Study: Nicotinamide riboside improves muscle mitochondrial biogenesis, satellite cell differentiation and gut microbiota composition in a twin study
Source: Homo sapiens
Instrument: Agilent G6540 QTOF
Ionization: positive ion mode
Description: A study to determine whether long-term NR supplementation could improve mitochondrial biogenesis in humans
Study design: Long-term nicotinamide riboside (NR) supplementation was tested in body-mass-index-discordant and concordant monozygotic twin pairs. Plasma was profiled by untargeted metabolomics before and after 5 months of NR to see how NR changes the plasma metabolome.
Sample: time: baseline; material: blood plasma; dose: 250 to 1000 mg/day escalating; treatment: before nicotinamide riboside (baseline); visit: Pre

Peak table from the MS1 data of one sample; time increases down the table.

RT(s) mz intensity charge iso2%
468 172.957 6.7e2 - -
468 364.341 6.7e2 - -
468 556.441 6.0e2 - -
468 184.985 4.9e2 - -
468 527.434 4.3e2 - -
469 199.132 6.2e2 - -
469 152.037 5.1e2 - -
469 311.316 4.4e2 - -
469 111.055 6.2e2 - -
469 143.118 5.0e2 - -
470 112.040 6.9e2 - -
470 237.232 6.6e2 - -
470 276.198 5.9e2 - -
470 346.007 5.4e2 - -
470 226.180 4.4e2 - -
471 384.402 6.1e2 - -
471 436.341 1.4e3 - -
471 336.325 4.5e2 - -
471 123.055 4.4e2 - -
471 377.326 4.2e2 - -
471 209.946 4.0e2 - -
472 425.365 4.2e2 - -
472 229.198 5.9e2 - -
473 160.180 7.9e2 - -
473 208.133 5.5e2 - -
473 347.018 4.2e2 - -
474 241.031 2.2e3 - -
475 308.296 5.3e2 - -
475 103.049 4.6e2 - -
475 244.191 8.3e2 - -
475 316.322 5.1e2 - -
475 325.201 4.0e2 - -
476 234.948 1.4e3 - -
476 780.635 9.9e2 - -
476 584.472 5.7e2 - -
477 382.882 2.3e3 - -
477 122.054 1.1e3 - -
477 675.674 9.3e2 - -
477 142.938 8.5e2 - -
477 276.196 8.1e2 - -
